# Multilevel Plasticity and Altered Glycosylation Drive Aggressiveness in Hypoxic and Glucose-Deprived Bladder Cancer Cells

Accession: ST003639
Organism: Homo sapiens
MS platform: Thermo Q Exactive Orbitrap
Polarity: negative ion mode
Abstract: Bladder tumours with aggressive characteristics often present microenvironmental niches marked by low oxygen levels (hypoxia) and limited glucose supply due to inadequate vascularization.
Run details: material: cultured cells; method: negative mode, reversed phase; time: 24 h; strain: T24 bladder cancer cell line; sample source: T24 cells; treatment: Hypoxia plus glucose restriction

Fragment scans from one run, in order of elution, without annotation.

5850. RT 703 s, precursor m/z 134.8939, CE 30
134.8940:100
99.9247:3
80.9639:1
87.9990:1
93.0194:1
65.0132:1

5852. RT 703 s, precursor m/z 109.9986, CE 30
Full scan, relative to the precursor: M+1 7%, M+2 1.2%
109.9987:100
99.9249:9
65.9973:4
66.0084:1
80.9639:1
68.9253:1
72.9224:1

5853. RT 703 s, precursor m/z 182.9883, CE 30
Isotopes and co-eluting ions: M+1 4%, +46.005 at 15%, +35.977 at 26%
112.9847:100
68.9945:59

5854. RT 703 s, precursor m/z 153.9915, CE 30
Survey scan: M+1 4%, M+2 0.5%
87.9993:100
153.9917:58
127.0252:15
85.0033:10

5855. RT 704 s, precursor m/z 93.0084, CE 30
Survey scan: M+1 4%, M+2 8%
65.9973:100
93.0084:81
65.0133:32

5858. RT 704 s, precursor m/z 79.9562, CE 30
79.9562:100
70.9084:1

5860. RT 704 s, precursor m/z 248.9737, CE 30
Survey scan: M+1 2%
248.9741:100
164.9814:6
51.9940:4
75.0975:3

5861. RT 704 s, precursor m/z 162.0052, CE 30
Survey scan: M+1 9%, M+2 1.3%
118.0151:100
66.0086:70
115.9199:53
61.9872:8
118.9921:7
116.9201:5
119.0185:3

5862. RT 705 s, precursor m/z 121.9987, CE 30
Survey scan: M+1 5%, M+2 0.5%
61.9872:100
96.0194:85
79.9562:16
121.9990:13
113.9291:10
51.9458:9
72.9247:8

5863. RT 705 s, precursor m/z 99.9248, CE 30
99.9248:100
61.9234:1

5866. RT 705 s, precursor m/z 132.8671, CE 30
132.8670:100
68.9946:41
115.9198:36
90.0086:12
106.0037:11
65.9972:6
112.9846:6
77.0133:4
106.0399:4
94.0093:2

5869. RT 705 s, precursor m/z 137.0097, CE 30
109.0033:100
137.0097:99
66.0084:89
99.9246:78
77.9641:73
65.9971:57
109.9982:51
79.9557:23
95.9753:19
65.0133:18

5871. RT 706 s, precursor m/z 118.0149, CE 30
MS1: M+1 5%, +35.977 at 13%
66.0086:100
118.0152:69

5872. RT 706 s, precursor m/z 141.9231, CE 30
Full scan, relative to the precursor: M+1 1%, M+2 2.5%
99.9248:100
109.9330:16
141.9235:7
100.9250:6

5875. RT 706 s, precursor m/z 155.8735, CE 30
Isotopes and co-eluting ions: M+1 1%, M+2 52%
57.9745:100
155.8738:95
80.9641:48
77.0055:27
85.0032:20
113.9255:12
108.9900:7
93.0005:7
96.9592:6
89.0026:5

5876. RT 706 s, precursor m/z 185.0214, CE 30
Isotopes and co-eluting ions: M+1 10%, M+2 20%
90.0087:100
185.0220:17
66.0086:7
158.0467:4
118.0151:4
164.9821:2

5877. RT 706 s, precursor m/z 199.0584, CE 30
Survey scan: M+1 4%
61.9872:100
118.0041:4
164.9726:3
164.9850:3
88.0404:2
114.1517:2

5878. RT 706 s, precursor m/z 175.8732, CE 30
95.9157:100
164.9711:2

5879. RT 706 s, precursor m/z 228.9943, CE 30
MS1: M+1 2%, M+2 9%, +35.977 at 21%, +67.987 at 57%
112.9847:100
164.9753:39
63.0341:24
164.9267:24
91.8875:23
108.0980:23
167.1067:23

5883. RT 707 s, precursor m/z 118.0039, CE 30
66.0086:100
118.0041:17

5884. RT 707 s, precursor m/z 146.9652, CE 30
61.9872:100
57.9745:3

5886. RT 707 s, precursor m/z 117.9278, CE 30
66.0086:100
117.9278:11
100.9249:3

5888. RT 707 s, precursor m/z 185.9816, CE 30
90.0087:100
118.0153:34
91.0121:26
164.9754:26
66.0087:12
87.0746:7
175.8110:7
84.0999:7
117.8669:6
56.9068:5

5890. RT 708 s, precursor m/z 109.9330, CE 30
99.9248:100
65.9973:38
66.0084:32
64.0055:15
58.9592:15

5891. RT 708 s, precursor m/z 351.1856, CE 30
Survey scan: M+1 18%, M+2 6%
96.9590:100
351.1869:54
164.9790:16
94.9800:10
271.2293:9
55.0777:8

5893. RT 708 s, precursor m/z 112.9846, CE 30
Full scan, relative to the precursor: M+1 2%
68.9946:100
112.9848:4

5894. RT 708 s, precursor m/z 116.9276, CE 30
116.9277:100
66.0086:34
99.9248:26
90.0087:6
100.9247:3

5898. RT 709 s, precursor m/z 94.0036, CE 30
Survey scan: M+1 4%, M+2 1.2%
94.0036:100
66.0085:27
79.9560:24
65.9973:9
67.0006:8

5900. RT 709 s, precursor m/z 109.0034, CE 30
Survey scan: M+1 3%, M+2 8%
109.0036:100
99.9247:80
81.9924:63
65.0131:50
66.0087:42
54.0511:32

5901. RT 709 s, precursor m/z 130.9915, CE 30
61.9872:100
115.9202:5
130.9919:3
77.0133:2

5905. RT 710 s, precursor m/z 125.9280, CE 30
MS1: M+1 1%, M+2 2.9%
125.9282:100
94.9794:1
79.9562:1
57.0641:1

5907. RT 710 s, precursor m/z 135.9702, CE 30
135.9704:100
65.0133:27
87.9994:22
109.9411:19
66.0086:18
80.9640:18
93.0197:18
99.9247:11
105.9592:5
65.9972:5

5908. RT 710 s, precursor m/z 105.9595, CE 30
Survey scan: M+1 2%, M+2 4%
105.9595:100
65.0133:12
92.6272:3
76.6322:2
56.0967:2
69.2826:1
54.2180:1

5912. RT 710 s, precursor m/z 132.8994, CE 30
132.8995:100
68.9945:65
115.9199:58
112.9848:19
90.0086:14
77.0133:4
106.0038:4

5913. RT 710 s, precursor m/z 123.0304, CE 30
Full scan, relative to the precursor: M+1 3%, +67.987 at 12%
96.0193:100
79.9560:31
65.9972:29
94.9796:13
64.0053:7
123.0293:6
54.9677:5

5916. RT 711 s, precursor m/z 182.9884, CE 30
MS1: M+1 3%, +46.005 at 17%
112.9847:100
68.9946:60

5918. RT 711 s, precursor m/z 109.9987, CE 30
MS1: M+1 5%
109.9987:100
99.9249:6
65.9974:3
66.0085:2

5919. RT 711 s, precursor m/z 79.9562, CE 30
79.9562:100

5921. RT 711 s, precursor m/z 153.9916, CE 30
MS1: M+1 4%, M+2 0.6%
87.9994:100
153.9916:72
127.0253:35
85.0034:22
103.9948:4
96.9591:4
75.0076:2
128.0288:2

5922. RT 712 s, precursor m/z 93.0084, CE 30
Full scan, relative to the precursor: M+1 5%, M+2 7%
65.9973:100
93.0084:55
65.0134:28

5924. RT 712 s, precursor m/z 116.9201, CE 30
99.9248:100
66.0085:69
90.0087:16
100.9250:11

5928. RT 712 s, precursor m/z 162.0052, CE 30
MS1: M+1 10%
115.9199:100
118.0151:83
66.0086:56
61.9872:9
118.9918:7
116.9199:7

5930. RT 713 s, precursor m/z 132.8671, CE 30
132.8672:100
68.9946:68
115.9200:61
112.9847:22
90.0087:7
65.9973:5
77.0131:4
112.0995:3
65.0134:3

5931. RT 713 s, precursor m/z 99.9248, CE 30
99.9248:100
98.9484:2
98.9545:1

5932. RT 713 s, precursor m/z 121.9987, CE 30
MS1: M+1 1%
96.0192:100
61.9870:72
121.9988:14
55.1092:12
96.8495:11
53.1686:11
89.4534:11
53.5346:10

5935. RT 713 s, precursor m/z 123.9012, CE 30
123.9013:100
96.9592:42
96.0193:30
65.9973:24
79.9563:11
94.9801:10
92.0377:4
55.9376:4

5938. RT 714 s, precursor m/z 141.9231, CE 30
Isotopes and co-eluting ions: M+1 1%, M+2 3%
99.9248:100
109.9330:15
100.9249:7
141.9232:7

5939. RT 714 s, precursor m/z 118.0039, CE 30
66.0086:100
118.0040:18
100.9249:7

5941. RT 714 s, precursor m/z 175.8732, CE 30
95.9158:100
79.9563:4

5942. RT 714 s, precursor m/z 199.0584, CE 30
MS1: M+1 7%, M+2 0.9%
61.9872:100
164.9665:3
118.0037:3
164.9218:3

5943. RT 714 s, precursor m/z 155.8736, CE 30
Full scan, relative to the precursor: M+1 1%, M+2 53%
57.9745:100
155.8737:78
80.9641:35
85.0033:30
77.0054:17
113.9254:13
93.0005:6
108.9896:6
96.9590:6
128.0096:3

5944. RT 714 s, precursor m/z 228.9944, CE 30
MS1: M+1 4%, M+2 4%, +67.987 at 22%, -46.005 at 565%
112.9846:100
164.9725:28
57.0792:14
53.0750:12
52.0119:12

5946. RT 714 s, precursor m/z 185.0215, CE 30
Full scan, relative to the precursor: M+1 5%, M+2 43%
90.0087:100
185.0214:26
158.0468:4
114.9888:4
164.9745:4
66.0085:4
164.9628:4
118.0152:3
164.9162:3
151.8135:3

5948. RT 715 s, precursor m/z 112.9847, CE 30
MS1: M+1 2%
68.9946:100
112.9847:3
95.9515:2

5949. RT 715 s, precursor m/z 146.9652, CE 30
61.9872:100
57.9745:3

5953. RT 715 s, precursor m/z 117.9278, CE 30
66.0086:100
117.9278:22
100.9249:6

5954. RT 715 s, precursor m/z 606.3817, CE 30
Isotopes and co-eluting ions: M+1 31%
61.9872:100
164.9559:3
432.0446:3
164.9439:2
317.3492:2
603.1829:2
540.3491:2

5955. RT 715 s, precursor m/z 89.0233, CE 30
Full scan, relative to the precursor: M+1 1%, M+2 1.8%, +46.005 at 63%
89.0233:100
81.8510:7
53.5030:6

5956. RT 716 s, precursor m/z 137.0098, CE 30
99.9247:100
109.0033:70
77.9640:67
66.0084:64
111.9369:62
137.0101:57
109.9990:47
65.0131:23
95.9750:17
65.9972:17

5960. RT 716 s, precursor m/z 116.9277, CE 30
116.9277:100
99.9249:24
66.0086:22
90.0086:3
100.9251:3
